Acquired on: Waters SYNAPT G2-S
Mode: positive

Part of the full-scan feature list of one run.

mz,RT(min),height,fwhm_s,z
686.194,20.81,5.5e2,10,1
758.225,20.86,5.9e2,6,-
685.202,20.99,7.0e2,71,-
759.220,21.01,6.4e2,38,-
833.239,21.16,4.9e2,22,1
760.218,21.18,5.9e2,38,-
834.239,21.28,4.7e2,16,-
758.225,21.31,6.7e2,11,-
285.333,21.31,5.9e2,16,1
832.237,21.31,5.0e2,47,-
171.149,21.34,4.9e2,22,-
125.026,21.45,1.0e3,55,-
751.230,21.45,4.6e2,22,-
515.536,21.61,7.5e2,81,-
241.986,21.61,4.6e2,9,-
158.013,21.68,4.7e2,19,-
685.203,21.83,7.6e2,9,1
268.300,21.92,5.5e2,57,-
758.220,21.99,8.7e2,44,-
104.992,22.00,5.6e2,25,-
832.240,22.07,6.5e2,22,-
262.980,22.07,4.6e2,12,-
710.210,22.10,4.7e2,13,-
751.232,22.12,6.8e2,26,-
686.199,22.19,5.9e2,27,-
833.239,22.19,4.8e2,24,1
158.012,22.29,5.2e2,24,-
758.210,22.40,5.9e2,14,-
799.246,22.42,4.3e2,16,-
241.989,22.44,5.2e2,22,-
685.208,22.45,8.2e2,7,-
550.626,22.62,4.3e2,13,-
760.216,22.65,6.5e2,31,1
751.226,22.65,5.3e2,11,-
144.032,22.72,4.5e2,23,-
834.239,22.89,5.8e2,16,-
487.506,22.99,4.6e2,18,-
126.022,23.03,5.5e2,46,-
710.211,23.11,5.1e2,6,-
751.237,23.41,4.6e2,11,-
686.192,23.56,5.4e2,5,-
760.228,23.60,4.7e2,5,-
799.243,23.63,4.5e2,25,-
751.230,23.69,6.9e2,36,-
832.236,23.75,6.1e2,16,-
834.238,23.76,4.6e2,4,-
711.212,23.87,4.3e2,8,-
832.243,23.96,5.1e2,15,-
835.239,24.00,4.3e2,4,-
610.182,24.01,4.9e2,57,-
610.180,24.33,5.2e2,23,-
124.087,24.55,6.7e2,172,-
834.236,24.57,4.7e2,19,-
799.242,24.65,4.8e2,8,-
515.539,24.80,5.6e2,9,-
